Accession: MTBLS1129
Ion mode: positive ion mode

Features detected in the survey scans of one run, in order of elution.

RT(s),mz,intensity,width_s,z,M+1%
245,785.598,2.8e3,4,-,-
245,218.977,2.5e3,4,-,-
245,780.560,2.2e3,5,-,-
246,788.614,3.9e3,12,-,-
246,810.596,2.9e3,10,-,-
247,219.899,2.4e3,8,-,-
247,989.513,3.4e3,3,2,79
247,989.681,4.3e3,2,-,-
247,782.564,3.7e3,3,-,-
247,854.004,2.2e3,2,-,-
247,853.862,2.2e3,1,-,-
247,996.177,2.1e3,2,-,-
247,996.001,2.1e3,3,-,-
248,296.118,4.7e3,3,-,-
248,990.181,2.5e3,3,-,-
248,299.111,6.3e3,3,-,-
249,813.083,4.5e3,3,3,85
249,988.706,3.9e3,3,-,-
249,619.557,2.6e3,2,-,-
249,808.583,2.3e3,3,-,-
250,812.754,4.0e3,3,3,93
250,375.234,3.8e3,3,-,-
250,885.857,2.2e3,3,-,-
251,239.969,6.7e3,3,-,-
251,219.896,2.5e3,5,-,-
252,213.145,4.7e3,3,-,-
253,471.184,8.6e3,3,1,24
253,255.010,2.3e3,13,-,-
253,261.110,5.9e3,3,-,-
253,266.174,3.9e3,2,-,-
253,357.137,3.5e3,4,-,-
254,226.178,4.2e3,2,-,-
254,857.036,3.1e3,2,-,-
254,787.599,2.4e3,5,-,-
254,241.976,2.1e3,3,-,-
254,239.969,6.7e3,2,-,-
254,282.903,2.7e3,4,-,-
254,249.918,2.1e3,8,-,-
254,257.975,3.0e3,4,-,-
255,307.179,4.6e3,3,-,-
255,314.136,2.8e3,3,-,-
256,219.899,3.3e3,5,-,-
256,356.078,2.5e3,2,-,-
256,219.896,2.7e3,4,-,-
256,479.142,9.2e3,2,1,19
256,290.074,6.0e3,3,-,-
256,255.013,2.8e3,4,-,-
257,126.989,4.0e3,9,-,-
258,398.341,7.4e3,2,1,29
258,202.216,5.7e3,3,-,-
258,929.308,3.2e3,5,-,-
259,163.074,2.9e3,3,-,-
259,782.559,2.3e3,4,-,-
259,257.979,3.2e3,3,-,-
259,759.575,2.2e3,2,-,-
259,245.135,2.2e3,2,-,-
261,257.975,3.0e3,3,-,-
262,255.013,2.5e3,3,-,-
262,246.151,7.6e3,2,-,-
263,282.907,3.2e3,17,-,-
263,232.207,2.3e3,2,-,-
263,257.979,3.1e3,2,-,-
263,229.139,2.6e3,24,-,-
263,226.215,2.6e3,2,-,-
263,168.565,2.3e3,170,-,-
264,245.138,4.2e3,3,-,-
264,163.074,3.1e3,3,-,-
264,231.910,5.0e3,4,-,-
264,323.081,2.4e3,3,-,-
264,249.918,2.2e3,8,-,-
265,216.101,4.0e3,2,-,-
265,344.875,2.5e3,96,-,-
265,761.592,2.4e3,3,-,-
266,210.187,3.2e3,3,-,-
267,219.896,2.9e3,12,-,-
267,255.010,2.5e3,15,-,-
268,241.976,2.5e3,19,-,-
268,257.975,3.0e3,6,-,-
268,218.974,2.7e3,20,-,-
268,784.580,2.6e3,13,-,-
268,278.027,2.5e3,36,-,-
269,255.013,2.5e3,5,-,-
269,218.977,2.7e3,3,-,-
269,239.966,7.6e3,5,-,-
270,171.993,2.3e3,130,-,-
270,192.137,2.6e3,4,-,-
271,239.969,7.1e3,2,-,-
272,229.139,2.9e3,5,-,-
272,353.147,2.7e3,3,-,-
272,181.122,3.0e3,3,-,-
272,237.002,4.0e3,3,-,-
273,126.993,4.3e3,2,-,-
273,56.966,2.5e3,267,-,-
273,282.907,3.2e3,4,-,-
273,272.936,7.7e3,7,-,-
273,557.219,3.0e3,3,-,-
273,786.595,2.8e3,3,1,47
273,759.570,2.5e3,7,-,-
275,239.969,6.9e3,2,-,-
275,169.046,3.2e3,144,-,-
